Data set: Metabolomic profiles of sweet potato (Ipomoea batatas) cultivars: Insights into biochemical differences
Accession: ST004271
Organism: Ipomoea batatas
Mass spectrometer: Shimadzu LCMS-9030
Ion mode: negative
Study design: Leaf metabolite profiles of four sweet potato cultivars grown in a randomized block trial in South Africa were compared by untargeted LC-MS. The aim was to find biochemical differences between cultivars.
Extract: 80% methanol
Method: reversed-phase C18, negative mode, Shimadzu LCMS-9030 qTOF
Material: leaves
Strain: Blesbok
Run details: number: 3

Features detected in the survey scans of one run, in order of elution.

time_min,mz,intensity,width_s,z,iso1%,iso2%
1.50,354.208,2.2e3,17,-,-,-
1.50,353.390,1.4e3,2,-,-,-
1.50,353.770,8.9e2,2,-,-,-
1.51,353.741,1.3e3,2,-,-,-
1.51,367.067,1.2e3,16,-,-,-
1.51,353.596,1.1e3,2,-,-,-
1.51,353.947,1.1e3,4,3,91,-
1.51,355.231,9.2e2,5,-,-,-
1.51,353.650,1.4e3,5,-,-,-
1.51,354.325,1.3e3,9,-,-,-
1.51,353.555,1.5e3,5,-,-,-
1.51,705.169,1.2e3,11,-,-,-
1.52,421.071,2.4e3,19,-,-,-
1.52,751.148,1.8e3,16,-,-,-
1.52,353.484,1.3e3,4,-,-,-
1.52,353.678,1.5e3,5,-,-,-
1.53,353.605,1.0e3,2,-,-,-
1.53,353.696,9.3e2,4,-,-,-
1.54,365.018,3.5e3,9,-,-,-
1.54,453.013,2.7e3,16,-,-,-
1.54,353.235,2.3e3,15,-,-,-
1.54,355.205,1.0e3,14,-,-,-
1.54,354.458,1.1e3,8,-,-,-
1.55,411.047,1.7e3,21,-,-,-
1.55,354.390,1.1e3,15,-,-,-
1.56,421.068,2.1e3,2,-,-,-
1.56,452.006,1.3e3,18,-,-,-
1.56,353.525,1.4e3,2,-,-,-
1.57,691.153,1.7e3,4,1,43,-
1.58,353.406,1.2e3,1,-,-,-
1.60,465.126,2.3e3,7,-,-,-
1.60,443.058,1.7e3,21,-,-,-
1.61,365.001,1.1e3,2,-,-,-
1.62,374.037,9.8e2,9,-,-,-
1.64,400.053,1.3e3,9,-,-,-
1.65,375.031,2.1e3,9,-,-,-
1.65,299.078,1.2e3,8,-,-,-
1.67,366.083,8.9e2,10,-,-,-
1.70,404.085,1.2e3,7,-,-,-
1.71,383.062,1.9e3,8,-,-,-
1.75,461.132,1.7e3,10,-,-,-
1.78,219.051,2.1e3,10,-,-,-
1.81,365.002,2.0e3,14,-,-,-
1.82,238.072,9.4e2,10,-,-,-
1.83,503.142,1.7e3,22,-,-,-
1.84,447.152,1.2e3,8,-,-,-
1.86,728.198,1.1e3,14,-,-,-
1.88,319.087,9.2e2,7,-,-,-
1.88,173.045,1.8e3,11,-,-,-
1.89,396.055,1.9e3,13,-,-,-
1.91,515.141,9.6e2,11,-,-,-
1.92,379.065,2.9e3,12,-,-,-
1.93,293.124,9.9e2,9,-,-,-
2.00,406.084,9.3e2,3,-,-,-
2.01,321.101,2.5e3,13,-,-,-
2.01,344.100,1.5e3,8,-,-,-
2.03,361.113,8.9e2,10,-,-,-
2.03,334.070,1.4e3,8,-,-,-
2.04,343.101,1.2e3,23,-,-,-
2.05,407.058,1.4e3,11,-,-,-
2.05,405.060,2.7e3,12,-,-,-
2.05,379.069,1.0e3,2,-,-,-
2.07,339.130,2.5e3,14,-,-,-
2.09,427.065,2.7e3,15,1,29,-
2.10,395.055,1.3e3,11,-,-,-
2.10,457.050,9.0e2,8,-,-,-
2.10,405.083,2.8e3,14,-,-,-
2.10,179.035,1.3e3,14,-,-,-
2.10,335.081,1.1e3,20,-,-,-
2.12,377.065,1.4e3,8,-,-,-
2.13,404.084,1.0e3,8,-,-,-
2.16,377.068,1.5e3,4,-,-,-
2.18,407.060,1.1e3,3,-,-,-
2.18,177.019,1.1e3,9,-,-,-
2.19,340.075,1.4e3,9,-,-,-
2.20,727.196,3.4e3,14,1,30,-
2.23,305.070,2.5e3,19,-,-,-
2.23,421.075,1.1e3,15,-,-,-
2.25,375.070,2.7e3,15,1,28,-
2.26,371.090,1.3e3,12,-,-,-
2.28,403.162,3.3e3,18,-,-,-
2.29,355.094,1.2e3,12,-,-,-
2.29,377.083,1.2e3,1,-,-,-
2.30,438.073,1.3e3,14,-,-,-
2.30,285.044,3.5e3,13,-,-,-
2.31,120.996,2.3e3,12,-,-,-
2.31,307.026,1.7e3,11,-,-,-
2.32,497.062,1.4e3,11,-,-,-
2.32,427.042,1.7e3,8,-,-,-
2.33,377.065,9.8e2,5,-,-,-
2.33,409.076,1.4e3,16,-,-,-
2.34,391.065,1.5e3,10,-,-,-
2.34,467.056,1.1e3,11,-,-,-
2.34,377.086,9.0e2,5,-,-,-
2.35,459.053,1.1e3,12,-,-,-
2.36,299.078,1.3e3,12,-,-,-
2.39,469.112,9.3e2,12,-,-,-
2.42,126.905,1.7e3,90,-,-,-
2.43,153.019,1.8e3,14,-,-,-
2.43,305.107,1.3e3,10,-,-,-
2.44,705.169,1.3e3,12,-,-,-
2.50,503.142,1.9e3,13,-,-,-
2.50,332.059,9.0e2,11,-,-,-
2.51,313.093,1.0e3,10,-,-,-
2.52,389.089,9.9e2,9,-,-,-
2.52,175.061,1.5e3,9,-,-,-
2.53,421.078,9.7e2,2,-,-,-
2.60,399.094,3.3e3,19,-,-,-
2.69,418.108,1.1e3,6,-,-,-
2.75,225.062,1.1e3,3,-,-,-
2.79,343.103,3.3e3,14,-,-,-
2.80,543.046,9.0e2,12,-,-,-
2.81,539.109,1.8e3,13,-,-,-
2.84,353.146,1.3e3,5,-,-,-
2.85,377.066,9.0e2,5,-,-,-
2.85,342.092,3.6e3,8,-,-,-
2.85,409.076,2.7e3,7,-,-,-
2.91,353.198,1.6e3,5,-,-,-
2.92,411.047,2.7e3,10,-,-,-
2.92,353.401,1.0e3,1,-,-,-
2.92,413.044,1.0e3,5,-,-,-
2.93,353.221,3.6e3,3,-,-,-
2.93,376.074,1.8e3,12,-,-,-
2.93,586.043,9.0e2,9,-,-,-
2.93,443.058,2.1e3,5,-,-,-
2.93,473.040,2.0e3,14,-,-,-
2.94,437.043,1.6e3,8,-,-,-
2.94,353.512,1.0e3,2,-,-,-
2.95,407.007,1.1e3,16,-,-,-
2.95,353.803,9.2e2,2,-,-,-
2.95,495.993,1.0e3,22,-,-,-
2.96,717.167,2.0e3,9,1,35,-
2.96,696.188,1.7e3,9,-,-,-
2.96,391.045,1.1e3,7,-,-,-
2.96,707.478,1.5e3,3,-,-,-
2.97,708.320,1.8e3,2,-,-,-
2.97,353.416,1.1e3,3,-,-,-
2.97,353.636,1.0e3,3,-,-,-
2.97,353.653,1.7e3,2,-,-,-
2.97,707.540,1.1e3,2,-,-,-
2.98,452.006,1.6e3,30,-,-,-
2.98,708.395,1.2e3,2,-,-,-
2.98,708.496,2.0e3,2,-,-,-
2.98,707.501,1.1e3,2,-,-,-
2.98,707.676,9.5e2,2,-,-,-
2.98,707.603,1.4e3,3,-,-,-
2.99,707.829,2.5e3,2,-,-,-
2.99,556.593,9.4e2,20,-,-,-
2.99,708.950,1.9e3,3,-,-,-
2.99,353.678,1.3e3,4,-,-,-
2.99,191.148,1.2e3,1,-,-,-
2.99,709.308,1.0e3,3,-,-,-
3.00,707.867,1.7e3,1,-,-,-
3.00,708.449,1.3e3,2,-,-,-
3.00,715.171,1.3e3,22,-,-,-
3.00,708.328,2.9e3,2,-,-,-
3.00,707.492,1.9e3,1,-,-,-
3.00,708.478,1.8e3,3,-,-,-
3.00,707.440,1.1e3,4,-,-,-
3.00,707.797,1.4e3,2,-,-,-
3.01,729.327,1.5e3,2,-,-,-
3.01,191.140,1.3e3,2,-,-,-
3.01,708.509,1.3e3,2,-,-,-
3.01,708.583,1.2e3,3,-,-,-
3.01,729.306,9.4e2,4,-,-,-
3.01,708.058,1.6e3,2,-,-,-
3.01,708.538,1.6e3,3,-,-,-
3.01,389.065,1.3e3,15,-,-,-
3.02,707.928,2.3e3,1,-,-,-
3.02,707.575,1.8e3,2,-,-,-
3.02,707.743,1.4e3,1,-,-,-
3.03,709.118,1.7e3,3,-,-,-
3.03,353.458,1.1e3,1,-,-,-
3.04,353.555,1.8e3,5,-,-,-
3.04,707.639,1.4e3,1,-,-,-
3.04,353.696,1.2e3,5,-,-,-
3.04,443.084,2.9e3,24,-,-,-
3.04,353.601,2.0e3,2,-,-,-
3.04,707.687,1.3e3,2,-,-,-
3.05,708.931,2.5e3,2,-,-,-
3.05,707.884,1.6e3,3,-,-,-
3.05,707.619,1.2e3,1,-,-,-
3.05,708.733,1.0e3,2,-,-,-
3.05,707.475,2.3e3,4,2,79,-
3.06,708.039,1.7e3,5,3,184,-
3.06,353.678,1.3e3,3,-,-,-
3.06,707.805,2.2e3,1,-,-,-
3.07,354.010,1.1e3,8,-,-,-
3.07,531.116,1.0e3,13,-,-,-
3.07,353.400,9.2e2,3,-,-,-
3.08,435.070,3.5e3,25,-,-,-
3.08,707.858,1.4e3,1,-,-,-
3.08,707.649,2.4e3,1,-,-,-
3.08,355.205,1.2e3,22,-,-,-
3.08,353.968,1.2e3,5,-,-,-
3.08,465.072,1.4e3,27,-,-,-
3.09,708.322,2.9e3,2,-,-,-
3.09,353.657,1.9e3,2,-,-,-
3.09,730.317,1.3e3,3,-,-,-
3.09,709.053,2.4e3,5,-,-,-
